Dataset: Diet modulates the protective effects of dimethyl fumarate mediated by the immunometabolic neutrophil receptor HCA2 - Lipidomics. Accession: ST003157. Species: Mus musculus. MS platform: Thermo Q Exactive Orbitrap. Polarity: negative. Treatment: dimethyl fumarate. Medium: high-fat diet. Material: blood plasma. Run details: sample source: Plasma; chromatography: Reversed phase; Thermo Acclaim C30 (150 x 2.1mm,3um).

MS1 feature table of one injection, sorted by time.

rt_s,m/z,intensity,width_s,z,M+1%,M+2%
848,1225.576,6.9e4,20,1,70,-
848,708.619,6.3e4,10,1,52,-
848,998.644,4.4e4,13,-,-,-
850,885.639,4.0e5,20,1,47,12
850,1089.601,1.3e5,20,1,64,19
850,1157.589,9.7e4,20,1,60,-
850,1293.564,6.0e4,20,1,53,-
850,880.573,5.0e4,12,1,50,-
850,1178.784,4.3e4,11,1,60,-
852,846.627,6.6e5,20,1,49,17
852,870.568,5.0e5,12,1,49,16
852,884.644,3.1e5,23,-,-,-
852,908.644,3.0e5,23,1,54,-
852,938.556,2.8e5,12,1,54,-
852,1006.543,2.2e5,12,1,57,-
852,812.586,2.2e5,15,1,52,-
852,1074.530,1.7e5,12,1,66,-
852,1142.518,1.3e5,12,1,61,-
852,914.616,1.2e5,22,1,43,-
852,1193.795,1.2e5,12,1,69,32
852,869.683,8.5e4,14,1,77,-
852,982.603,7.6e4,22,1,53,-
852,1278.491,7.3e4,12,1,52,30
852,786.605,5.4e4,23,1,46,-
852,976.633,5.4e4,20,1,64,-
852,1346.478,4.6e4,10,1,66,-
852,1254.553,4.3e4,16,1,49,-
852,1414.464,4.1e4,12,-,-,-
852,860.540,3.9e4,10,-,-,-
854,974.577,1.9e5,12,1,57,18
854,1210.505,9.4e4,12,1,57,-
854,1050.592,6.2e4,21,1,53,-
854,1147.788,5.9e4,10,1,76,-
854,1118.578,4.8e4,22,1,60,-
854,1096.613,4.5e4,16,1,62,-
856,910.659,7.4e5,21,-,-,-
856,892.648,5.0e5,21,1,59,-
856,906.589,3.6e5,12,1,47,17
856,1042.565,1.8e5,12,1,48,19
856,978.647,1.4e5,21,-,-,-
856,1110.553,1.1e5,12,1,55,17
856,960.636,9.7e4,21,1,56,-
856,1046.635,9.2e4,18,-,-,-
856,830.634,7.6e4,8,-,-,-
856,1178.541,7.1e4,13,1,54,-
856,1028.625,6.8e4,18,1,54,-
856,1246.528,5.7e4,12,1,65,-
856,922.656,5.6e4,18,-,-,-
856,1182.609,5.6e4,16,-,-,-
856,1314.514,4.5e4,12,1,68,-
856,850.637,4.4e4,16,1,44,-
856,966.700,4.1e4,8,1,60,-
856,1186.566,3.8e4,18,1,67,-
856,1164.601,3.7e4,16,1,62,-
858,840.661,4.5e5,14,1,50,16
858,794.655,2.2e5,14,1,53,14
858,875.691,1.3e5,16,-,-,-
858,1114.622,6.9e4,18,-,-,-
858,1250.596,4.7e4,18,-,-,-
858,748.533,4.1e4,11,-,-,-
860,847.660,5.0e4,7,-,-,-
860,1008.663,4.1e4,7,1,63,-
862,872.687,6.9e5,15,1,55,17
862,826.682,4.7e5,15,1,49,15
862,940.675,1.6e5,15,1,46,-
862,1225.820,1.1e5,13,1,76,28
862,841.617,7.5e4,22,-,-,-
862,889.678,7.3e4,12,1,59,-
862,1179.816,6.2e4,13,1,79,-
862,854.675,5.9e4,16,-,-,-
862,916.714,3.7e4,7,-,-,-
864,866.632,7.8e5,17,1,57,-
864,934.620,1.2e5,19,1,59,-
864,1199.796,8.2e4,11,1,83,-
864,864.660,7.5e4,19,1,51,-
864,632.926,5.8e4,27,-,-,-
864,944.679,5.3e4,26,-,-,-
864,928.839,5.0e4,22,-,-,-
864,1153.787,4.7e4,9,-,-,-
864,1138.582,4.3e4,22,-,-,-
864,1206.571,4.2e4,14,-,-,-
864,429.152,4.1e4,83,-,-,-
864,960.446,4.1e4,80,-,-,-
864,630.889,3.7e4,28,-,-,-
866,848.582,7.2e5,12,1,53,14
866,588.900,4.8e5,27,1,13,-
866,916.570,4.0e5,12,1,56,14
866,520.912,3.7e5,31,1,9,-
866,984.558,3.6e5,12,1,60,17
866,656.888,3.1e5,23,1,14,-
866,1052.545,2.6e5,12,1,57,17
866,293.177,2.4e5,15,1,16,-
866,724.876,2.2e5,29,1,14,-
866,1120.532,2.1e5,12,1,66,-
866,602.915,2.0e5,21,-,-,-
866,1188.520,1.7e5,12,1,64,-
866,452.924,1.5e5,21,-,-,-
866,742.579,1.5e5,13,1,44,-
866,534.928,1.5e5,36,-,-,-
866,1256.506,1.4e5,12,1,56,34
866,670.904,1.3e5,21,-,-,-
866,792.863,1.3e5,27,-,-,-
866,738.891,1.3e5,21,-,-,-
866,702.547,1.1e5,15,1,46,-
866,311.202,1.1e5,15,-,-,-
866,896.640,1.0e5,13,-,-,-
866,1324.492,1.0e5,12,1,57,-
866,646.859,9.9e4,36,-,-,-
866,578.871,9.4e4,45,-,-,-
866,378.154,9.0e4,18,1,32,-
866,315.042,8.8e4,91,-,-,-
866,806.879,8.6e4,27,-,-,-
866,1392.479,8.3e4,10,-,-,-
866,714.847,7.4e4,38,-,-,-
866,510.883,7.1e4,47,-,-,-
866,384.936,7.1e4,21,-,-,-
866,782.834,6.8e4,21,-,-,-
866,466.939,6.7e4,21,-,-,-
866,860.851,6.3e4,27,-,-,-
866,828.577,5.5e4,27,1,48,-
866,564.938,5.4e4,27,-,-,-
866,1460.465,5.2e4,12,-,-,-
866,1270.523,5.2e4,10,-,-,-
866,700.915,4.9e4,29,-,-,-
866,582.883,4.4e4,73,-,-,-
866,850.823,4.4e4,22,-,-,-
866,874.866,4.2e4,23,-,-,-
866,592.887,3.9e4,30,-,-,-
866,650.871,3.8e4,40,-,-,-
866,565.128,3.8e4,73,-,-,-
866,1134.549,3.7e4,13,-,-,-
866,664.886,3.7e4,19,-,-,-
866,672.861,3.7e4,24,-,-,-
866,673.879,3.7e4,45,-,-,-
869,792.616,4.5e5,21,1,52,13
869,754.577,1.8e5,15,1,56,-
869,1319.576,1.2e5,19,1,74,29
869,680.622,1.1e5,11,-,-,-
869,316.948,9.5e4,23,-,-,-
869,726.629,7.5e4,9,-,-,-
869,860.602,4.8e4,21,-,-,-
869,998.575,4.2e4,13,-,-,-
872,800.665,8.5e5,12,1,53,15
872,911.656,8.0e5,29,1,49,14
872,814.644,6.0e5,15,1,46,15
872,766.542,5.4e5,15,1,53,11
872,984.710,5.1e5,12,1,66,19
872,979.639,4.2e5,19,1,51,15
872,783.640,4.1e5,18,1,55,13
872,768.639,3.7e5,15,1,53,14
872,1047.627,2.9e5,18,1,59,20
872,836.642,2.9e5,12,1,46,45
872,862.600,2.6e5,15,1,46,-
872,1115.614,2.5e5,18,1,53,18
872,914.659,2.2e5,12,-,-,-
872,1183.602,1.9e5,18,1,70,21
872,1052.698,1.6e5,12,1,60,-
872,1251.587,1.5e5,18,1,65,-
872,1470.907,1.1e5,15,1,82,-
872,1387.563,8.6e4,19,1,79,-
872,1188.671,8.3e4,10,-,-,-
872,753.592,6.7e4,12,-,-,-
872,1455.553,6.3e4,21,1,88,-
872,1105.584,5.5e4,12,-,-,-
872,1523.540,5.0e4,16,1,69,-
872,1241.562,4.2e4,12,-,-,-
872,930.590,4.2e4,15,1,61,-
872,969.610,4.2e4,12,-,-,-
872,1204.484,3.9e4,15,-,-,-
872,1037.598,3.8e4,15,-,-,-
872,1309.548,3.8e4,15,-,-,-
875,872.582,8.2e5,14,1,55,-
875,728.563,7.8e5,15,1,46,-
875,814.599,6.8e5,17,1,45,-
875,940.570,4.9e5,14,1,52,-
875,1008.558,3.7e5,14,1,54,18
875,1076.545,3.0e5,14,1,50,-
875,1144.532,1.9e5,14,1,62,-
875,796.551,1.8e5,15,1,54,-
875,882.586,1.4e5,14,1,54,-
875,1212.520,1.4e5,13,1,77,-
875,1280.506,1.3e5,13,-,-,-
875,932.525,9.2e4,15,-,-,-
875,864.538,8.8e4,13,-,-,-
875,1030.638,8.6e4,17,1,53,-
875,1000.517,7.3e4,15,-,-,-
875,1090.579,6.0e4,14,-,-,-
875,1022.594,5.9e4,14,-,-,-
875,898.655,5.5e4,17,-,-,-
875,1158.565,4.6e4,18,-,-,-
875,1136.493,4.4e4,13,-,-,-
875,759.613,4.2e4,14,-,-,-
878,894.662,7.6e5,22,1,56,14
878,818.629,7.3e5,25,1,48,15
878,1016.729,1.6e5,11,1,57,-
878,962.649,1.4e5,14,1,59,-
878,886.619,1.2e5,14,1,47,-
878,954.605,7.3e4,17,1,64,-
878,1098.624,6.7e4,14,-,-,-
883,914.553,6.4e5,10,1,49,-
